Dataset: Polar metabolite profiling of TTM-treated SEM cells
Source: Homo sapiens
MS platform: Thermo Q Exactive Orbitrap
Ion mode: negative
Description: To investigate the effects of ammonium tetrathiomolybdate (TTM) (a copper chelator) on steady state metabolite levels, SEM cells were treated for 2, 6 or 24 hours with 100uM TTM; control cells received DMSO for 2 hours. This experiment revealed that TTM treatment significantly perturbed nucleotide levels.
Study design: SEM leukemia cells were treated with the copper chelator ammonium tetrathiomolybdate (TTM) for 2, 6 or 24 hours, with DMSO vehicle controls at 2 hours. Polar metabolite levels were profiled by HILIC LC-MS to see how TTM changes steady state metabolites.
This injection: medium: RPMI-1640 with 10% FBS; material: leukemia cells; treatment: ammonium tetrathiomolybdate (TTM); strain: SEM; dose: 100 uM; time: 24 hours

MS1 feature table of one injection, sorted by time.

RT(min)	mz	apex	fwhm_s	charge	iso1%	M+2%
6.50	184.025	2.6e5	14	-	-	-
6.52	277.008	1.0e6	14	-	-	-
6.52	206.067	7.7e5	22	-	-	-
6.52	527.024	5.7e5	13	-	-	-
6.52	270.042	5.3e5	23	-	-	-
6.52	83.014	5.0e5	22	-	-	-
6.52	198.014	4.8e5	16	-	-	-
6.52	434.127	3.7e5	5	-	-	-
6.52	780.949	2.7e5	6	-	-	-
6.52	353.099	2.4e5	10	-	-	-
6.54	537.008	2.4e6	12	1	26	17
6.54	327.057	8.2e5	15	-	-	-
6.54	403.068	5.9e5	15	-	-	-
6.54	333.046	5.8e5	24	-	-	-
6.54	123.008	5.1e5	32	-	-	-
6.54	264.072	2.9e5	14	-	-	-
6.56	215.056	2.0e6	14	-	-	-
6.56	159.030	1.2e6	32	-	-	-
6.56	290.056	1.1e6	13	-	-	-
6.56	728.992	7.5e5	12	-	-	-
6.56	176.056	5.0e5	25	-	-	-
6.56	224.056	4.8e5	21	-	-	-
6.57	276.016	2.8e6	18	1	13	-
6.57	120.999	2.4e6	14	-	-	-
6.57	101.024	2.3e6	24	-	-	-
6.57	245.015	1.8e6	18	-	-	-
6.57	155.009	1.6e6	20	-	-	-
6.57	259.045	1.5e6	20	-	-	-
6.57	111.020	8.1e5	15	-	-	-
6.57	203.056	7.7e5	18	-	-	-
6.57	183.029	7.7e5	17	-	-	-
6.57	246.023	7.7e5	18	-	-	-
6.57	322.996	6.9e5	13	-	-	-
6.57	782.947	6.9e5	12	-	-	-
6.57	419.083	6.6e5	58	-	-	-
6.57	73.029	6.4e5	21	-	-	-
6.57	319.003	5.9e5	13	-	-	-
6.57	276.072	5.7e5	49	-	-	-
6.57	122.024	5.6e5	54	-	-	-
6.57	255.062	5.4e5	24	-	-	-
6.57	730.989	5.4e5	10	-	-	-
6.57	425.988	5.3e5	13	-	-	-
6.57	303.035	3.3e5	16	-	-	-
6.57	378.987	3.2e5	8	-	-	-
6.57	421.062	2.9e5	14	-	-	-
6.59	146.046	3.3e6	14	-	-	-
6.59	230.010	3.0e6	14	-	-	-
6.59	465.068	2.8e6	10	1	16	-
6.59	391.069	2.4e6	12	-	-	-
6.59	219.050	2.4e6	17	1	10	-
6.59	205.035	2.2e6	32	-	-	-
6.59	165.996	2.2e6	15	-	-	-
6.59	329.051	2.0e6	16	1	16	-
6.59	379.068	1.8e6	13	1	15	-
6.59	303.071	1.7e6	16	-	-	-
6.59	313.056	1.6e6	16	-	-	-
6.59	273.061	1.5e6	16	-	-	-
6.59	421.079	1.4e6	12	-	-	-
6.59	347.061	1.3e6	18	-	-	-
6.59	463.089	1.2e6	12	-	-	-
6.59	434.062	1.1e6	14	-	-	-
6.59	320.067	1.0e6	7	-	-	-
6.59	507.079	1.0e6	13	-	-	-
6.59	150.002	8.6e5	15	-	-	-
6.59	316.039	8.4e5	22	-	-	-
6.59	364.057	8.3e5	8	-	-	-
6.59	214.035	8.2e5	16	-	-	-
6.59	167.004	8.1e5	16	-	-	-
6.59	153.992	7.7e5	6	-	-	-
6.59	390.073	7.6e5	8	-	-	-
6.59	464.071	7.2e5	8	-	-	-
6.59	256.046	6.7e5	14	-	-	-
6.59	379.978	5.7e5	53	-	-	-
6.59	363.074	5.6e5	32	-	-	-
6.59	726.994	5.5e5	12	-	-	-
6.59	428.932	5.3e5	21	-	-	-
6.59	292.010	5.1e5	14	-	-	-
6.59	185.045	5.0e5	47	-	-	-
6.59	131.009	4.7e5	12	-	-	-
6.59	219.014	4.5e5	14	-	-	-
6.59	386.973	4.3e5	16	-	-	-
6.59	122.007	4.3e5	12	-	-	-
6.59	378.084	3.8e5	31	-	-	-
6.59	333.063	3.6e5	15	-	-	-
6.59	284.077	3.5e5	20	-	-	-
6.59	285.024	3.4e5	15	-	-	-
6.59	383.110	3.3e5	17	-	-	-
6.59	169.014	3.3e5	15	-	-	-
6.59	130.022	3.2e5	13	-	-	-
6.59	252.051	2.9e5	9	-	-	-
6.59	245.971	2.7e5	6	-	-	-
6.61	108.045	2.2e6	13	-	-	-
6.61	395.062	1.3e6	9	-	-	-
6.61	245.030	1.1e6	17	-	-	-
6.61	127.003	1.0e6	22	-	-	-
6.61	139.040	8.5e5	17	-	-	-
6.61	389.011	7.4e5	13	-	-	-
6.61	227.067	7.0e5	30	-	-	-
6.61	175.061	6.3e5	13	-	-	-
6.61	279.072	6.3e5	17	-	-	-
6.61	304.067	6.0e5	45	-	-	-
6.61	286.056	5.6e5	24	-	-	-
6.61	153.030	5.2e5	23	-	-	-
6.61	332.062	4.7e5	15	-	-	-
6.61	229.958	4.5e5	13	-	-	-
6.61	378.072	4.4e5	7	-	-	-
6.61	285.061	3.7e5	47	-	-	-
6.61	257.066	3.6e5	13	-	-	-
6.61	537.089	3.6e5	9	-	-	-
6.61	269.077	3.6e5	5	-	-	-
6.61	199.035	3.0e5	14	-	-	-
6.61	169.050	2.7e5	30	-	-	-
6.61	314.051	2.4e5	12	-	-	-
6.63	247.062	2.7e6	8	-	-	-
6.63	139.999	2.6e6	13	-	-	-
6.63	171.030	1.8e6	14	-	-	-
6.63	291.035	1.7e6	18	-	-	-
6.63	271.045	1.5e6	18	-	-	-
6.63	228.051	1.5e6	13	-	-	-
6.63	361.077	1.5e6	21	-	-	-
6.63	217.052	1.2e6	9	-	-	-
6.63	409.079	1.2e6	14	-	-	-
6.63	234.061	1.0e6	15	-	-	-
6.63	143.107	9.3e5	68	-	-	-
6.63	365.014	9.0e5	12	-	-	-
6.63	322.004	8.6e5	16	-	-	-
6.63	245.066	8.0e5	15	-	-	-
6.63	381.084	7.9e5	22	-	-	-
6.63	305.068	7.5e5	12	-	-	-
6.63	243.050	7.2e5	21	-	-	-
6.63	197.030	6.9e5	9	-	-	-
6.63	439.035	6.9e5	16	-	-	-
6.63	316.067	6.7e5	16	-	-	-
6.63	393.084	6.5e5	25	-	-	-
6.63	183.041	6.5e5	12	-	-	-
6.63	315.072	6.3e5	17	-	-	-
6.63	242.066	6.2e5	21	-	-	-
6.63	246.066	5.9e5	6	-	-	-
6.63	173.017	5.2e5	12	-	-	-
6.63	218.038	4.9e5	37	-	-	-
6.63	387.056	4.9e5	15	-	-	-
6.63	312.072	4.5e5	39	-	-	-
6.63	123.015	4.1e5	10	-	-	-
6.63	330.083	4.0e5	24	-	-	-
6.63	202.072	3.9e5	42	-	-	-
6.63	375.074	3.8e5	15	-	-	-
6.63	394.067	3.7e5	6	-	-	-
6.63	218.067	3.5e5	8	-	-	-
6.63	268.046	3.5e5	46	-	-	-
6.63	271.064	3.5e5	14	-	-	-
6.63	431.083	3.4e5	8	-	-	-
6.63	273.025	3.4e5	13	-	-	-
6.63	417.083	3.4e5	13	-	-	-
6.63	238.035	3.3e5	28	-	-	-
6.63	387.075	3.2e5	13	-	-	-
6.63	371.062	3.2e5	42	-	-	-
6.63	445.078	2.7e5	10	-	-	-
6.63	196.025	2.6e5	8	-	-	-
6.63	322.980	2.5e5	7	-	-	-
6.63	199.072	2.4e5	9	-	-	-
6.65	162.040	3.5e6	16	-	-	-
6.65	241.020	1.4e6	12	-	-	-
6.65	333.082	1.3e6	15	-	-	-
6.65	261.042	1.2e6	21	-	-	-
6.65	168.030	1.2e6	15	-	-	-
6.65	220.046	8.6e5	10	-	-	-
6.65	139.003	8.6e5	13	-	-	-
6.65	187.042	8.4e5	6	-	-	-
6.65	433.079	7.9e5	18	-	-	-
6.65	145.014	7.5e5	58	-	-	-
6.65	479.084	6.9e5	14	-	-	-
6.65	405.067	6.0e5	17	-	-	-
6.65	102.019	5.7e5	10	-	-	-
6.65	426.953	5.6e5	40	-	-	-
6.65	141.030	5.5e5	17	-	-	-
6.65	261.025	5.2e5	16	-	-	-
6.65	231.013	5.2e5	13	-	-	-
6.65	124.988	4.7e5	12	-	-	-
6.65	262.056	4.6e5	13	-	-	-
6.65	405.084	4.6e5	17	-	-	-
6.65	233.066	4.6e5	9	-	-	-
6.65	270.061	4.6e5	23	-	-	-
6.65	244.046	4.4e5	30	-	-	-
6.65	114.019	3.9e5	35	-	-	-
6.65	139.023	3.3e5	31	-	-	-
6.65	451.073	3.1e5	9	-	-	-
6.67	289.056	2.5e6	40	-	-	-
6.67	232.046	7.0e5	18	-	-	-
6.67	332.070	3.0e5	8	-	-	-
6.69	235.045	2.4e6	40	-	-	-
6.69	303.974	1.5e6	5	-	-	-
6.69	289.037	1.4e6	9	-	-	-
6.69	204.051	8.8e5	16	-	-	-
6.69	87.045	6.8e5	53	-	-	-
6.69	373.077	5.3e5	16	-	-	-
6.69	116.035	4.6e5	54	-	-	-
6.69	212.056	4.4e5	47	-	-	-
6.69	495.079	4.3e5	23	-	-	-
6.69	170.046	4.0e5	44	-	-	-
6.69	315.052	3.8e5	10	-	-	-
6.69	321.046	3.3e5	12	-	-	-
6.71	203.019	2.5e6	14	-	-	-
6.71	237.061	2.0e6	17	-	-	-
6.71	249.061	1.5e6	37	-	-	-
6.71	433.043	9.5e5	20	-	-	-
6.71	126.905	9.3e5	20	-	-	-
6.71	319.047	8.3e5	49	-	-	-
6.71	155.035	7.6e5	14	-	-	-
6.71	391.088	6.1e5	22	-	-	-
6.71	166.014	5.8e5	51	-	-	-
6.71	393.067	4.8e5	32	-	-	-
6.71	527.005	4.5e5	6	-	-	-
6.71	260.077	4.2e5	39	-	-	-
6.71	169.025	4.1e5	10	-	-	-
6.71	256.236	3.4e5	47	-	-	-
6.71	169.098	3.2e5	35	-	-	-
6.71	154.051	3.2e5	37	-	-	-
6.71	435.078	3.0e5	9	-	-	-
6.73	363.037	3.1e6	16	1	19	-
6.73	155.046	3.1e6	17	-	-	-
6.73	337.066	1.7e6	21	-	-	-
6.73	198.040	1.7e6	20	-	-	-
6.73	172.029	1.3e6	9	-	-	-
6.73	156.030	1.1e6	15	-	-	-
6.73	202.040	1.0e6	7	-	-	-
6.73	377.072	9.5e5	44	-	-	-
6.73	362.041	8.9e5	14	-	-	-
6.73	172.991	7.4e5	10	-	-	-
6.73	95.014	5.6e5	13	-	-	-
6.73	301.037	5.0e5	15	-	-	-
6.73	380.986	4.8e5	39	-	-	-
6.73	361.041	4.7e5	8	-	-	-
6.73	451.089	4.7e5	42	-	-	-
6.73	272.041	3.5e5	10	-	-	-
6.73	357.046	3.4e5	43	-	-	-
6.73	323.040	3.3e5	13	-	-	-
6.73	432.046	2.8e5	16	-	-	-
6.73	123.045	2.7e5	10	-	-	-
6.75	377.053	3.1e6	13	1	14	-
6.75	277.037	2.5e6	13	1	9	-
6.75	556.981	1.9e6	7	1	23	-
6.75	349.058	1.8e6	20	-	-	-
6.75	419.063	1.5e6	14	-	-	-
6.75	347.042	1.0e6	20	-	-	-
6.75	376.057	8.6e5	10	-	-	-
6.75	366.970	6.9e5	23	-	-	-
6.75	309.984	6.5e5	6	-	-	-
6.75	191.056	6.3e5	37	-	-	-
6.75	112.040	5.6e5	21	-	-	-
6.75	240.051	5.2e5	49	-	-	-
6.75	397.062	5.0e5	9	-	-	-
6.75	387.038	4.9e5	10	-	-	-
6.75	110.024	4.2e5	54	-	-	-
6.75	387.820	4.1e5	14	-	-	-
6.75	381.969	4.0e5	13	-	-	-
6.75	197.045	3.9e5	34	-	-	-
6.75	111.045	3.8e5	20	-	-	-
6.75	234.033	3.3e5	12	-	-	-
6.75	375.037	3.1e5	7	-	-	-
6.77	505.063	8.7e5	16	-	-	-
6.77	355.051	5.8e5	15	-	-	-
6.77	389.053	5.8e5	30	-	-	-
6.77	158.046	4.6e5	23	-	-	-
6.77	462.056	4.5e5	14	-	-	-
6.77	137.035	4.1e5	46	-	-	-
6.77	230.066	3.8e5	18	-	-	-
6.77	328.067	3.3e5	47	-	-	-
6.77	96.009	2.2e5	10	-	-	-
6.79	463.053	2.2e6	13	1	19	-
6.79	401.053	5.2e5	14	-	-	-
6.79	335.044	4.6e5	10	-	-	-
6.79	306.063	2.7e5	5	-	-	-
6.81	330.015	2.4e6	12	-	-	-
6.81	244.014	1.3e6	10	-	-	-
6.81	192.981	7.2e5	6	-	-	-
6.81	246.030	7.1e5	28	-	-	-
6.81	304.048	6.9e5	17	-	-	-
6.81	283.264	6.5e5	79	-	-	-
6.81	439.072	5.0e5	17	-	-	-
6.81	127.076	4.7e5	17	-	-	-
6.81	248.030	2.9e5	10	-	-	-
6.82	323.025	3.3e6	10	1	9	-
6.82	71.014	2.5e6	13	-	-	-
6.82	361.057	1.9e6	14	-	-	-
6.82	354.067	1.8e6	9	-	-	-
6.82	132.030	1.1e6	21	-	-	-
6.82	72.993	1.0e6	13	-	-	-
6.82	394.080	9.6e5	10	-	-	-
6.82	163.013	7.2e5	13	-	-	-
6.82	409.062	6.6e5	16	-	-	-
6.82	272.077	6.6e5	40	-	-	-
6.82	348.062	5.9e5	21	-	-	-
6.82	332.042	5.8e5	15	-	-	-
6.82	115.003	5.3e5	32	-	-	-
6.82	408.095	4.6e5	37	-	-	-
6.82	134.046	4.1e5	14	-	-	-
6.82	94.030	2.7e5	7	-	-	-
6.84	276.053	3.0e6	10	-	-	-
6.84	333.027	2.2e6	18	-	-	-
6.84	275.056	9.5e5	14	-	-	-
6.84	75.011	8.2e5	12	-	-	-
6.84	392.100	4.4e5	15	-	-	-
6.84	494.095	3.5e5	9	-	-	-
6.84	248.973	2.7e5	24	-	-	-
6.84	75.012	2.6e5	7	-	-	-
6.84	200.037	2.3e5	6	-	-	-
6.84	130.087	2.0e5	12	-	-	-
6.86	122.085	2.1e6	14	-	-	-
6.86	171.066	1.7e6	14	-	-	-
6.86	393.095	9.3e5	9	-	-	-
6.86	275.077	4.1e5	44	-	-	-
6.86	417.048	4.1e5	14	-	-	-
6.86	231.031	3.3e5	17	-	-	-
6.88	247.026	3.2e6	29	-	-	-
6.88	270.072	2.6e6	14	1	12	-
6.88	87.009	2.3e6	65	-	-	-
6.88	116.071	1.7e6	14	-	-	-
6.88	144.030	1.1e6	13	-	-	-
6.88	364.069	8.2e5	22	-	-	-
6.88	240.062	6.5e5	14	-	-	-
6.88	441.088	6.1e5	17	-	-	-
6.88	332.030	4.5e5	25	-	-	-
6.88	199.170	4.2e5	32	-	-	-
6.88	320.079	4.2e5	20	-	-	-
6.88	86.025	3.7e5	35	-	-	-
6.90	305.032	2.6e6	17	-	-	-
6.90	189.040	2.0e6	27	-	-	-
6.90	221.066	1.4e6	21	-	-	-
6.90	361.022	9.8e5	14	-	-	-
6.90	335.078	7.7e5	24	-	-	-
6.90	380.100	7.5e5	13	-	-	-
6.90	304.035	7.4e5	16	-	-	-
6.90	296.475	5.6e5	24	-	-	-
6.90	317.032	4.1e5	22	-	-	-
6.90	397.098	3.8e5	25	-	-	-
6.90	248.049	3.6e5	24	-	-	-
6.90	335.089	3.5e5	13	-	-	-
6.90	464.085	3.3e5	14	-	-	-
6.90	395.006	3.2e5	8	-	-	-
6.90	379.104	2.8e5	5	-	-	-
6.90	245.047	2.8e5	7	-	-	-
6.90	350.061	2.6e5	10	-	-	-
6.90	294.179	2.2e5	12	-	-	-
6.90	314.088	2.0e5	13	-	-	-
6.92	307.066	3.5e6	29	-	-	-
6.92	131.035	3.1e6	13	-	-	-
6.92	336.074	1.7e6	20	-	-	-
6.92	392.063	4.5e5	13	-	-	-
6.92	290.068	2.8e5	16	-	-	-
6.92	350.090	2.8e5	18	-	-	-
6.92	321.018	2.8e5	14	-	-	-
6.92	103.040	2.4e5	10	-	-	-
6.94	313.020	1.1e6	18	-	-	-
6.94	161.045	1.0e6	22	-	-	-
6.94	174.040	6.8e5	38	-	-	-
6.94	365.009	5.7e5	12	-	-	-
6.94	142.051	5.2e5	33	-	-	-
6.94	594.961	4.5e5	23	-	-	-
6.94	393.048	3.2e5	6	-	-	-
6.94	255.050	3.0e5	22	-	-	-
6.94	310.085	2.3e5	10	-	-	-
6.96	812.921	7.9e5	5	-	-	-
6.96	186.040	4.7e5	33	-	-	-
6.96	273.025	3.7e5	30	-	-	-
6.96	130.051	3.5e5	23	-	-	-
6.96	109.040	3.2e5	14	-	-	-
6.96	625.949	3.1e5	21	-	-	-
6.96	99.045	2.7e5	10	-	-	-
6.96	83.014	2.2e5	18	-	-	-
6.96	227.056	2.0e5	13	-	-	-
6.98	280.103	3.7e5	22	-	-	-
6.98	274.480	3.2e5	12	-	-	-
6.98	167.035	3.0e5	35	-	-	-
6.98	383.109	2.7e5	9	-	-	-
6.98	294.993	2.6e5	9	-	-	-
7.00	254.066	5.6e5	29	-	-	-
7.00	133.014	3.9e5	39	-	-	-
7.00	302.051	3.8e5	37	-	-	-
7.00	230.066	3.8e5	21	-	-	-
7.00	232.082	3.6e5	20	-	-	-
7.00	225.040	3.2e5	39	-	-	-
7.00	100.985	3.0e5	29	-	-	-
7.00	267.061	2.9e5	28	-	-	-
7.00	333.057	2.8e5	9	-	-	-
7.00	415.088	2.2e5	10	-	-	-
7.02	359.062	3.5e6	31	1	17	-
7.02	309.082	1.8e6	23	-	-	-
7.02	593.959	1.4e6	21	-	-	-
7.02	152.995	1.2e6	12	-	-	-
7.02	351.073	1.1e6	18	-	-	-
7.02	85.029	7.1e5	23	-	-	-
7.02	334.077	7.1e5	17	-	-	-
7.02	220.082	5.1e5	23	-	-	-
7.02	211.024	3.4e5	51	-	-	-
7.02	443.104	2.9e5	7	-	-	-
7.04	307.047	3.0e6	20	-	-	-
7.04	293.175	1.1e6	55	-	-	-
7.04	306.052	7.7e5	20	-	-	-
7.04	257.030	7.6e5	17	-	-	-
7.04	372.970	4.1e5	9	-	-	-
